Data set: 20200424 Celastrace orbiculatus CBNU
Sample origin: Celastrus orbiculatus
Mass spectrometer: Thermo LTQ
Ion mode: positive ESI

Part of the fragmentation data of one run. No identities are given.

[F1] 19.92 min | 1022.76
443.41 8
449.33 41
621.61 42
639.60 86
653.57 7
657.53 100
671.66 11
741.70 49
937.80 68
955.71 96

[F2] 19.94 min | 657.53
301.37 6
331.22 11
429.34 9
443.43 15
449.30 14
469.51 9
603.41 9
613.60 8
621.61 24
639.62 100

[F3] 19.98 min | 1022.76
449.40 50
621.63 42
639.56 95
653.62 12
657.61 98
671.63 14
741.63 54
937.72 81
955.73 100
973.67 12

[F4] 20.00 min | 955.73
319.25 6
425.41 3
443.48 3
449.48 4
497.46 3
621.48 10
639.56 18
657.68 10
741.68 40
937.78 100

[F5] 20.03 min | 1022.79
449.33 47
621.62 49
639.50 91
653.63 12
657.52 97
671.65 14
741.70 55
937.70 85
955.84 100
973.80 13

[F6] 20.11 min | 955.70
331.09 3
443.29 4
455.32 3
515.55 3
621.38 4
639.64 16
653.67 4
657.57 7
741.72 35
937.72 100

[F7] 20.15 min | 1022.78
449.36 58
621.57 49
639.54 87
653.61 11
657.63 100
671.63 15
741.60 56
937.84 78
955.68 100
973.78 15

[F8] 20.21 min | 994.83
431.44 7
443.44 9
449.39 46
621.61 45
639.52 78
657.54 100
713.62 49
909.77 71
927.67 92
945.65 12

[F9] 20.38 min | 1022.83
443.39 10
449.33 43
621.63 42
639.53 91
657.61 95
671.62 19
741.66 50
937.77 61
955.69 100
973.69 10

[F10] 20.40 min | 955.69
345.38 6
443.43 8
497.60 8
603.68 7
621.59 16
639.55 17
653.72 4
657.79 6
741.67 59
937.85 100

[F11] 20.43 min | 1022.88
443.40 10
449.41 50
621.54 37
639.61 82
653.72 11
657.55 100
671.49 16
741.61 56
937.80 76
955.68 99

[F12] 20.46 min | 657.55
319.54 5
331.38 5
429.50 6
443.37 7
449.29 10
487.57 5
561.53 4
595.60 5
621.54 13
639.68 100

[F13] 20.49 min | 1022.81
449.37 52
621.51 53
639.54 92
653.61 11
657.59 95
671.63 13
741.62 52
937.78 85
955.69 100
973.78 12

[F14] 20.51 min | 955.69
425.37 5
479.49 4
497.59 5
545.44 4
561.90 4
639.55 22
653.69 7
657.59 5
741.72 35
937.72 100

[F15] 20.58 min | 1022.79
449.40 39
515.51 9
621.53 41
639.61 87
657.53 100
671.55 15
741.70 54
937.73 64
955.85 94
973.73 11

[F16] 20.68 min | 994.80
449.28 47
515.45 8
621.57 29
639.53 78
657.49 92
671.79 8
713.70 50
909.79 56
927.64 100
945.68 12

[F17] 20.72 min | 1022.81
449.40 40
621.61 39
639.60 85
653.62 11
657.53 100
671.64 15
741.61 43
937.80 73
955.79 99
973.65 9

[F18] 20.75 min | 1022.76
449.42 46
621.63 45
639.50 80
653.60 11
657.62 91
671.60 12
741.59 45
937.76 72
955.66 100
973.70 12

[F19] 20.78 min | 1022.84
449.48 54
515.49 13
621.62 54
639.55 84
653.66 10
657.58 96
671.62 16
741.60 54
937.67 79
955.73 100

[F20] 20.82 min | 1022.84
449.40 45
515.38 10
621.62 38
639.58 89
653.61 13
657.54 100
671.54 12
741.62 44
937.73 63
955.66 76

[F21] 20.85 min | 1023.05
449.37 41
621.52 42
639.59 85
653.72 12
657.60 100
671.64 19
741.68 55
937.74 75
955.70 92
973.82 12

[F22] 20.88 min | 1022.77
449.31 41
621.61 31
639.52 72
653.53 11
657.56 100
671.59 8
741.74 49
937.81 68
955.68 84
973.72 10

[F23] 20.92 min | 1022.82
431.41 11
449.43 41
577.64 9
621.56 39
639.50 85
657.56 100
671.57 14
741.64 50
937.70 79
955.74 89

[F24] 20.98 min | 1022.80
443.46 11
449.34 43
515.43 11
621.60 43
639.59 88
657.53 92
671.56 16
741.62 46
937.79 68
955.75 100

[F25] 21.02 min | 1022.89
443.47 11
449.41 45
515.39 10
621.50 49
639.56 75
657.59 100
671.51 14
741.65 49
937.79 61
955.66 91

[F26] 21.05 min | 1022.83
449.40 38
595.66 10
621.55 45
639.51 100
657.52 85
671.67 14
741.65 51
937.67 70
955.71 79
973.80 13

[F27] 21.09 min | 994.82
443.41 8
449.33 48
515.50 9
621.66 36
639.58 91
657.54 100
713.57 44
909.70 64
927.70 89
945.79 8

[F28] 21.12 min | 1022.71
449.32 34
621.62 54
639.48 89
657.63 100
671.66 13
741.64 57
937.70 69
955.28 18
955.96 96
973.61 12

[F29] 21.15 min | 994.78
331.39 11
449.42 51
515.33 15
621.53 64
639.49 91
657.62 100
689.57 8
713.72 55
909.75 81
927.75 67

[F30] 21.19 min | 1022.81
429.37 13
449.36 50
531.32 9
621.59 49
639.60 87
657.54 100
671.64 14
741.66 39
937.75 90
955.70 99

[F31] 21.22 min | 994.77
443.39 10
449.37 31
621.56 45
639.65 87
657.62 100
713.74 31
909.09 10
909.87 46
927.64 79
945.58 17

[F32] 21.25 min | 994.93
443.45 10
449.38 67
577.48 12
621.56 49
639.58 80
657.53 100
671.66 13
713.71 49
909.70 75
927.67 96

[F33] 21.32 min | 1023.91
449.46 24
622.59 41
639.43 43
640.62 67
657.61 58
658.61 45
741.96 21
742.71 32
938.82 100
956.67 97

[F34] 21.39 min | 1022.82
429.37 12
443.34 10
449.43 59
621.58 46
639.56 74
657.55 95
671.52 16
741.50 53
937.76 100
955.77 84

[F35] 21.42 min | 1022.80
449.38 39
621.58 38
635.68 11
639.57 100
653.76 10
657.64 89
671.62 9
741.67 45
937.74 79
955.75 97

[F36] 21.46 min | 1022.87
425.49 12
449.42 52
515.30 15
621.63 36
639.58 81
657.60 72
671.52 16
741.75 52
937.72 65
955.82 100

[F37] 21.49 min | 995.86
449.25 46
450.34 29
639.55 38
640.57 72
657.78 73
658.69 100
714.64 60
910.82 71
928.22 29
928.92 93

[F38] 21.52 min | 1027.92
729.76 5
977.92 3
983.94 17
984.91 8
995.74 3
997.00 4
1009.95 100
1010.97 45

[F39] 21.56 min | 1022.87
443.42 7
449.41 31
515.47 9
603.63 9
621.61 51
639.64 80
657.62 85
741.82 34
937.76 64
955.69 100

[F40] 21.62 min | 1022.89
331.30 15
443.42 22
449.35 49
621.52 48
639.52 74
657.61 100
741.67 55
937.65 85
955.19 14
955.85 90

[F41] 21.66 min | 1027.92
729.71 9
781.68 2
978.03 6
978.92 3
983.92 20
985.03 8
995.85 3
1009.92 100
1011.01 40

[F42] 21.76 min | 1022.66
331.30 11
431.45 10
449.34 33
621.65 43
639.53 77
657.63 100
741.61 54
937.73 70
955.76 82
973.72 13

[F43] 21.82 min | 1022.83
331.36 13
449.44 45
621.58 38
639.67 73
657.60 76
671.46 14
741.72 53
937.73 81
955.77 100
973.88 16

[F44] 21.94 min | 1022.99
449.48 48
515.46 14
603.65 17
621.62 44
639.61 66
657.58 100
741.75 56
937.93 51
955.84 78
973.75 17

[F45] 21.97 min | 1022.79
443.29 13
449.41 29
515.43 12
621.66 36
639.51 62
653.51 14
657.60 66
741.66 60
937.74 81
955.74 100

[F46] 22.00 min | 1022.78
449.36 37
621.63 33
639.64 54
653.50 11
657.56 95
671.53 15
741.64 64
937.82 73
955.74 100
973.94 12

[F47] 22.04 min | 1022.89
387.30 11
449.44 35
621.56 41
639.55 74
657.50 90
671.74 14
741.64 61
937.73 100
955.79 82
973.26 11

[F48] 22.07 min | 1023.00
443.35 15
449.34 32
515.43 11
621.57 38
639.60 86
657.62 75
671.58 16
741.72 53
937.79 69
955.81 100

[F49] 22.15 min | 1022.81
449.41 35
603.53 16
621.60 47
639.65 83
653.46 15
657.63 100
671.55 15
741.51 36
937.73 77
955.66 72

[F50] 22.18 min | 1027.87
729.79 4
966.11 2
977.96 4
979.07 4
983.88 14
984.99 8
995.95 4
1009.92 100
1010.97 29

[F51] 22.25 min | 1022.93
429.42 12
449.43 50
621.52 25
635.71 9
639.62 82
657.61 100
741.66 41
937.83 68
955.82 79
973.88 11

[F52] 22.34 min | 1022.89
449.40 43
515.43 11
621.61 29
639.60 60
657.54 88
671.63 13
741.67 68
937.76 71
955.92 100
973.93 11

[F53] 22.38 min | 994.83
443.50 10
449.41 38
515.41 10
621.56 19
639.49 69
657.54 100
713.69 19
891.72 8
909.73 78
927.68 60

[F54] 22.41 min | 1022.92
443.57 10
449.33 48
515.21 12
595.39 12
621.61 32
639.66 76
657.59 100
741.65 54
937.60 75
955.72 92

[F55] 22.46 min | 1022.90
429.34 16
449.43 40
621.61 31
639.68 98
657.64 100
671.65 14
741.71 62
937.76 88
955.27 16
955.95 68

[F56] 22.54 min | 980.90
387.55 9
429.35 13
449.40 36
577.63 11
621.45 31
639.56 51
657.50 86
699.58 70
895.80 50
913.81 100

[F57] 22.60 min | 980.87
429.59 18
449.36 36
621.53 42
639.48 73
657.63 98
699.73 33
717.85 13
895.81 75
913.70 100
931.74 28

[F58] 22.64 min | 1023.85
449.45 33
622.65 19
639.63 32
640.68 64
657.59 66
658.60 62
672.69 15
742.72 50
938.69 100
956.66 95

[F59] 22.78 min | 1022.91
443.33 11
449.40 40
621.62 36
639.53 50
653.58 10
657.59 77
671.70 8
741.73 35
937.74 45
955.73 100

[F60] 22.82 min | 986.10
729.71 4
935.98 2
941.90 20
942.96 6
955.12 4
967.84 100
968.85 45

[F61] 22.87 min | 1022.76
369.37 8
449.42 38
621.62 46
639.62 100
653.61 13
657.63 93
671.65 10
741.67 71
937.83 70
955.64 62

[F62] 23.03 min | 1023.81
449.49 24
450.45 21
621.89 28
639.62 31
640.64 71
657.88 52
658.63 46
742.64 38
938.70 73
956.79 100

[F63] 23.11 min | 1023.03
449.43 56
463.45 12
621.50 72
639.61 99
653.63 11
657.47 87
671.53 13
741.65 45
937.81 86
955.82 100

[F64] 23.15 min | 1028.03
729.55 5
781.88 3
959.81 2
977.91 6
978.93 3
983.93 16
984.94 12
995.76 4
1009.86 100
1010.92 57

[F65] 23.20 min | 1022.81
449.30 40
469.45 7
621.56 24
639.60 62
657.58 100
671.48 8
741.75 52
919.56 7
937.76 40
955.71 58

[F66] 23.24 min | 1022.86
443.52 15
449.43 57
515.54 10
621.68 31
639.62 92
653.59 12
657.51 89
741.58 53
937.78 78
955.74 100

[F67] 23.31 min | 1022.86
449.29 20
513.44 10
515.53 9
621.51 33
639.67 69
657.58 100
671.72 14
741.66 55
937.78 68
955.67 65

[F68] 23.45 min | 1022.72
449.37 39
531.48 12
603.67 9
621.65 49
639.51 100
657.65 70
671.51 14
741.68 39
937.80 76
955.64 76

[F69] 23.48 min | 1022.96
449.32 61
531.32 9
621.56 37
639.62 61
657.54 100
741.60 51
937.26 8
937.90 72
955.72 91
973.81 11

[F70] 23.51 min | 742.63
265.14 3
407.43 4
425.35 3
449.43 35
461.42 24
639.69 19
643.32 3
657.52 100
675.52 74
689.46 3

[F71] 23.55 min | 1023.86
449.38 29
450.33 19
621.55 21
639.61 27
640.60 51
657.64 31
658.65 84
742.51 19
938.70 68
956.85 100

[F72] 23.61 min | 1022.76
429.52 12
449.33 50
621.54 32
639.56 91
657.50 100
671.75 14
741.75 48
937.78 82
955.84 82
973.79 12

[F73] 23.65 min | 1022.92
413.28 8
429.46 10
449.37 41
621.65 37
639.65 69
657.62 100
671.53 8
741.71 49
937.73 69
955.72 62

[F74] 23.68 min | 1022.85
425.38 10
449.34 47
621.54 50
639.52 81
657.53 100
671.66 14
741.68 52
937.84 72
955.69 87
973.81 11

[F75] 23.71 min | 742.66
447.41 4
449.36 27
461.47 15
531.38 3
621.62 7
639.51 18
657.51 100
658.49 3
675.48 53
693.60 3

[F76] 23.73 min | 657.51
265.10 8
331.55 6
443.40 6
449.29 11
497.42 15
595.65 12
603.62 12
613.66 7
621.62 32
639.60 100

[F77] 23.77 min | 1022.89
449.39 49
603.51 8
621.50 39
639.53 86
657.62 96
671.57 9
741.64 50
937.83 78
955.72 100
973.80 10

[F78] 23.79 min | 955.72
407.19 5
425.42 8
443.22 4
451.65 5
621.31 7
639.49 20
653.52 7
657.75 5
741.74 44
937.89 100

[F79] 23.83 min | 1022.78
443.50 11
449.46 50
621.54 35
639.56 88
657.59 100
671.68 9
741.64 49
937.73 72
955.77 99
973.77 10

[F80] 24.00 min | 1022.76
449.32 42
621.54 42
639.54 89
657.55 100
671.50 9
741.68 45
927.62 11
937.77 66
955.79 80
973.88 9

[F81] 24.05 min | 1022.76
449.44 37
621.52 42
639.53 89
653.63 9
657.56 100
671.59 11
741.69 60
937.86 65
955.70 96
973.77 9

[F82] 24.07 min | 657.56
211.33 5
245.19 5
405.23 5
429.48 5
443.51 8
451.31 5
595.60 6
613.76 11
621.69 18
639.55 100

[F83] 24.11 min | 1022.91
449.40 49
621.56 45
639.59 80
653.66 10
657.55 100
671.54 10
741.61 54
937.71 71
955.73 89
973.88 10

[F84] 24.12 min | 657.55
259.12 5
425.53 7
429.37 5
443.47 10
477.51 8
513.58 9
577.65 6
613.65 11
621.67 22
639.52 100

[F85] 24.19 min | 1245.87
577.64 16
603.58 31
621.53 50
891.73 61
909.77 21
939.77 16
957.71 24
975.72 38
1227.75 13
1245.93 100
